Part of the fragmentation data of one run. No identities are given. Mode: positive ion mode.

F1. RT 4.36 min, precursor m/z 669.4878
59.064  0.02
161.133  0.01
189.163  0.01
243.214  0.01
269.151  0.01
279.091  0.11
363.172  0.01
367.313  0.01
368.323  0.01
369.346  0.07
370.348  0.06
374.193  0.01
385.346  0.02
414.286  0.01
475.420  0.01
476.404  0.02
476.419  0.03
482.424  0.01
486.428  0.01
589.271  0.01
608.389  0.02
609.344  0.01
610.442  0.01
616.481  0.03
625.347  0.02
634.420  0.01
634.468  0.02
634.525  0.01
651.452  0.04
652.441  0.03
652.461  0.01
652.508  0.02
667.291  0.06
669.480  1.00

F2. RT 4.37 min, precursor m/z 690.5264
143.086  0.02
149.133  0.03
184.074  0.03
201.129  0.04
213.114  0.02
227.122  0.02
263.231  0.03
265.197  0.06
281.193  0.04
283.202  0.06
301.219  0.03
313.273  0.03
337.275  0.28
339.289  0.19
351.256  0.03
367.333  0.07
369.337  0.05
369.350  0.13
383.331  0.05
383.355  0.03
475.343  0.16
487.343  0.21
489.352  0.02
493.358  0.03
505.348  0.15
505.374  0.02
537.388  0.04
555.378  0.02
555.404  0.07
595.460  0.03
619.468  0.05
637.479  0.89
655.488  0.27
673.384  0.05
673.432  0.08
690.517  1.00

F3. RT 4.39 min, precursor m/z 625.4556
59.064  0.06
241.110  0.01
259.242  0.02
341.321  0.03
369.360  0.03
370.358  0.01
384.338  0.06
506.355  0.02
565.409  0.01
607.416  0.04
607.444  0.13
608.318  0.01
608.396  0.02
625.457  1.00

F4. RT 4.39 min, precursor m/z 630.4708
135.118  0.02
161.131  0.03
177.095  0.03
227.093  0.04
233.224  0.02
243.214  0.03
357.064  0.06
367.339  0.08
369.351  1.00
370.359  0.04
373.096  0.02
373.110  0.03
383.362  0.12
497.387  0.02
613.446  0.04
630.471  0.47

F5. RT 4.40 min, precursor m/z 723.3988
59.064  0.29
59.092  0.04
115.117  0.06
173.155  0.32
279.224  0.04
291.230  0.22
367.334  0.10
384.338  0.25
663.401  0.13
663.438  0.26
706.484  0.40
723.391  1.00

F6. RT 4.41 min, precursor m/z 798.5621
149.023  0.04
184.073  0.20
279.159  0.02
391.283  0.27
739.479  0.03
780.550  1.00
798.557  0.67

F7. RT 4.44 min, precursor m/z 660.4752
135.118  0.02
147.117  0.03
161.132  0.02
184.071  0.05
233.237  0.04
257.099  0.02
275.113  0.03
285.257  0.02
323.191  0.02
323.252  0.09
327.184  0.07
367.334  0.11
369.350  0.95
370.355  0.03
383.316  0.04
383.368  0.06
385.337  0.05
411.301  0.02
467.362  0.03
467.375  0.10
481.395  0.04
600.301  0.04
625.446  0.07
625.480  0.03
642.448  0.04
643.362  0.07
643.405  0.04
643.440  0.05
658.293  0.09
660.477  1.00

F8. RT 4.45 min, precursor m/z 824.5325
184.073  0.19
185.076  0.02
806.560  1.00

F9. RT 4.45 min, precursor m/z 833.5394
163.113  0.06
184.073  0.44
185.077  0.08
219.174  0.10
219.187  0.05
369.355  0.05
370.347  0.05
391.280  0.12
392.286  0.05
426.300  0.08
443.348  0.05
506.358  0.06
542.280  0.05
648.323  0.19
686.369  0.05
704.374  0.12
704.396  0.07
756.556  0.15
757.500  0.04
757.551  1.00
760.458  0.12
774.561  0.11
775.561  0.76
783.561  0.26
783.590  0.24
796.546  0.06
798.506  0.05
798.539  0.07
800.608  0.07
801.578  0.63
815.512  0.08
815.537  0.11
815.577  0.40
816.506  0.07
816.549  0.10
822.551  0.10

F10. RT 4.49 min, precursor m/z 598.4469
147.124  0.02
213.080  0.03
261.110  0.02
287.268  0.02
369.349  0.98
383.330  1.00
383.366  0.02
384.323  0.03
510.264  0.03
510.291  0.03
581.415  0.24
598.446  0.39

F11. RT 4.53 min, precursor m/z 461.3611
85.107  0.03
109.108  0.05
111.119  0.03
149.063  0.12
175.130  0.02
175.151  0.02
177.053  0.34
177.088  0.05
179.068  0.11
179.080  0.05
187.106  0.02
215.104  0.02
231.140  0.06
245.149  0.03
277.285  0.03
365.179  0.03
401.346  0.05
425.351  0.03
443.351  1.00
461.361  0.92

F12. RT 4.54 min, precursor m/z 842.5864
184.073  0.17
672.457  0.03
806.565  0.10
824.575  0.50
842.584  1.00

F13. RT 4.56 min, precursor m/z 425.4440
57.080  0.02
88.079  0.03
88.113  1.00
149.095  0.03
151.153  0.04
163.071  0.03
191.145  0.07
219.138  0.17
233.152  0.05
239.153  0.02
240.147  0.04
245.156  0.04
299.239  0.06
313.178  0.14
341.253  0.03
369.242  0.20
397.308  0.04
408.342  0.02
425.446  0.12

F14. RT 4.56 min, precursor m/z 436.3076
98.978  0.02
149.022  0.05
184.070  0.02
351.178  0.01
374.270  0.05
376.288  0.53
392.283  0.02
394.296  0.31
400.329  0.01
401.256  0.01
418.335  0.01
419.318  0.07
436.310  1.00

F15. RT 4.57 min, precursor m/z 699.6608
219.174  0.07
320.124  0.09
360.322  0.52
361.326  1.00
362.330  0.49
369.350  0.04
370.357  0.02
383.335  0.03
427.174  0.04
483.240  0.05
699.667  0.27

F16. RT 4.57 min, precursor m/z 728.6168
113.134  0.03
149.023  0.33
167.034  0.10
261.150  0.04
279.157  0.12
391.284  1.00
728.611  0.02

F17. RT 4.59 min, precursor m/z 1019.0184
343.348  0.05
344.349  1.00
681.682  0.86
1019.008  0.13

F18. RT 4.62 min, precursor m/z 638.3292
453.122  0.03
509.183  0.11
565.246  0.08
621.307  1.00
638.333  0.21

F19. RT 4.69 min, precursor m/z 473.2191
147.021  0.09
147.116  0.03
165.031  0.04
210.991  0.03
229.002  0.03
249.069  0.04
305.033  0.05
305.130  0.06
361.095  0.09
361.191  0.21
417.157  1.00
417.254  0.12
473.220  0.36

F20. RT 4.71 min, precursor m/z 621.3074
213.163  0.01
215.143  0.03
223.052  0.10
241.061  0.01
241.194  0.01
243.173  0.01
271.205  0.08
279.114  0.11
297.123  0.02
335.176  0.11
377.089  0.01
397.058  0.04
433.151  0.05
453.120  0.17
509.182  0.50
565.244  0.33
619.316  0.02
621.305  1.00

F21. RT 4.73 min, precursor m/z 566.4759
104.106  0.15
159.082  0.02
184.074  0.08
205.038  0.02
223.050  0.15
224.055  0.08
242.066  0.02
272.205  0.04
279.111  0.08
280.119  0.07
297.125  0.02
298.130  0.02
335.178  0.06
336.180  0.08
398.067  0.03
453.123  0.06
454.123  0.21
509.186  0.13
510.186  1.00
564.627  0.03

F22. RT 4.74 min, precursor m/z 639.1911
215.142  0.03
223.051  0.06
224.054  0.04
271.205  0.05
272.208  0.06
279.113  0.08
280.117  0.06
335.176  0.09
336.179  0.10
397.059  0.02
398.063  0.02
453.120  0.09
454.124  0.11
509.182  0.20
510.185  0.28
565.245  0.12
566.247  0.36
620.315  0.03
621.306  0.12
622.309  1.00
623.358  0.03
623.730  0.03
623.943  0.06
624.138  0.03
624.323  0.02

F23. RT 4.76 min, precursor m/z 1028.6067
391.283  0.02
509.183  0.04
565.247  0.07
621.307  1.00
638.333  0.37
1028.610  0.10

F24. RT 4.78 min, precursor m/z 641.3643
337.181  0.02
455.128  0.03
456.130  0.03
510.187  0.02
511.188  0.12
512.191  0.16
567.250  0.06
568.254  0.15
623.313  0.05
624.316  1.00

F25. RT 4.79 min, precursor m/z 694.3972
74.099  0.08
184.078  0.01
313.284  0.01
369.363  0.02
370.347  0.01
385.341  0.01
509.159  0.02
565.254  0.02
579.531  0.16
621.303  0.11
621.355  0.01
641.500  0.02
641.517  0.01
676.486  0.01
694.394  1.00

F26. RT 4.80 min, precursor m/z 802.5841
184.073  0.17
369.350  0.27
417.209  0.03
784.580  1.00
785.551  0.03
802.583  0.45

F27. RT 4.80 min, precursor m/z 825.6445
184.073  0.23
185.076  0.03
807.568  1.00

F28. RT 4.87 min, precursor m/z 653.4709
161.136  0.01
219.171  0.02
223.053  0.06
243.209  0.01
249.105  0.01
257.225  0.04
267.132  0.02
271.218  0.01
273.260  0.03
297.127  0.01
335.172  0.02
367.331  0.03
369.347  0.23
370.356  0.02
384.324  0.01
453.122  0.11
454.123  0.03
460.425  0.02
509.184  0.16
510.187  0.05
556.442  0.01
566.250  0.03
591.496  0.04
618.480  0.01
621.316  0.08
622.288  0.03
622.317  0.39
635.442  0.03
635.484  0.15
636.312  0.08
653.474  1.00

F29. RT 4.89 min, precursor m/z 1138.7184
509.183  0.03
565.246  0.05
621.308  1.00
638.333  0.57
1138.716  0.23

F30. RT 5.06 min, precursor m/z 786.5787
184.073  0.12
185.076  0.01
347.185  0.01
365.196  0.02
367.336  0.09
368.336  0.01
369.351  0.16
370.355  0.01
371.356  0.01
383.206  0.02
383.328  0.03
384.333  0.01
385.343  0.01
401.213  0.01
715.523  0.01
733.539  0.03
751.544  0.06
768.564  0.30
769.547  0.03
786.577  1.00

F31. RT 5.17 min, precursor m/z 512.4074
85.030  0.13
88.079  0.04
88.114  0.80
133.088  0.04
177.106  0.03
207.100  0.03
327.198  0.12
351.360  0.05
453.389  0.16
477.397  0.06
495.467  0.07
512.410  1.00

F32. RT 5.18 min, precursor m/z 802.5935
184.074  0.20
784.579  1.00
802.587  0.55

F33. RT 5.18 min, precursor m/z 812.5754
184.074  0.24
369.353  0.02
777.557  0.02
794.566  0.96
812.573  1.00

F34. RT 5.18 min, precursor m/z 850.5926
184.073  0.21
832.578  1.00
850.587  0.76

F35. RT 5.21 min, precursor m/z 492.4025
88.115  0.06
102.128  0.87
251.049  0.35
307.108  0.30
363.172  0.65
419.232  0.55
475.292  1.00
475.444  0.10
492.407  0.31

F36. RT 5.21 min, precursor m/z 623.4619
59.062  0.01
255.093  0.03
255.114  0.02
255.131  0.02
293.212  0.01
369.351  0.16
370.354  0.03
381.068  0.01
382.063  0.01
383.325  0.06
384.334  0.03
494.194  0.07
511.184  0.01
511.215  0.01
550.246  0.01
567.243  0.02
588.470  0.02
605.461  0.03
606.312  0.17
606.344  0.01
623.457  1.00

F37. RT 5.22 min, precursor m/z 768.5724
277.218  0.02
329.161  0.03
333.214  0.02
347.180  0.02
351.215  0.02
365.197  0.08
367.215  0.02
367.334  0.29
369.220  0.03
369.350  0.35
370.359  0.05
383.193  0.02
383.208  0.02
383.329  0.71
384.336  0.06
385.338  0.05
439.298  0.03
477.287  0.04
507.402  0.02
589.476  0.07
589.499  0.04
607.492  0.04
609.397  0.05
609.430  0.02
633.471  0.03
697.510  0.07
708.563  0.02
715.520  0.12
715.558  0.02
733.494  0.03
733.538  0.33
750.541  0.02
750.561  0.07
751.402  0.04
751.537  0.31
768.569  1.00

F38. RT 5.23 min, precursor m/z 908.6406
184.072  0.15
832.584  0.70
848.566  0.12
849.488  0.02
850.591  1.00
856.551  0.04
890.556  0.03

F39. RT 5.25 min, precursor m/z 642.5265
149.128  0.05
175.146  0.02
227.132  0.05
229.141  0.10
243.209  0.04
269.174  0.09
277.210  0.07
293.208  0.11
294.227  0.07
313.272  0.32
331.127  0.27
351.250  0.13
355.070  0.12
367.330  0.13
369.258  0.04
369.347  0.45
370.263  0.04
370.353  0.32
371.101  0.06
371.349  0.10
384.316  0.02
385.359  0.17
387.193  0.31
397.384  0.04
445.122  0.09
467.374  0.59
507.402  1.00
589.448  0.06
589.486  0.36
589.516  0.08
605.476  0.05
607.384  0.05
607.428  0.08
607.477  0.47
625.338  0.05
625.422  0.78

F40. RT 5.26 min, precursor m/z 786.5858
184.074  0.11
185.075  0.01
186.078  0.01
203.181  0.01
241.192  0.01
243.211  0.01
287.269  0.01
347.187  0.02
365.194  0.02
367.336  0.13
368.343  0.01
369.352  0.23
370.358  0.02
371.362  0.01
383.203  0.02
383.332  0.02
385.346  0.03
397.292  0.01
401.215  0.01
435.272  0.02
491.404  0.01
567.387  0.02
589.477  0.02
616.455  0.01
691.508  0.05
715.529  0.03
723.528  0.02
724.538  0.01
733.541  0.04
751.544  0.05
751.573  0.02
768.576  0.25
769.546  0.03
769.585  0.01
784.030  0.02
786.586  1.00

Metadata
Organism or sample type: Rattus norvegicus
Method: reversed phase LC-QTOF
Genotype: low capacity runner
Material: plasma
Time: 52 weeks of diet
Treatment: ad libitum feeding
Feeding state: Fast
Project: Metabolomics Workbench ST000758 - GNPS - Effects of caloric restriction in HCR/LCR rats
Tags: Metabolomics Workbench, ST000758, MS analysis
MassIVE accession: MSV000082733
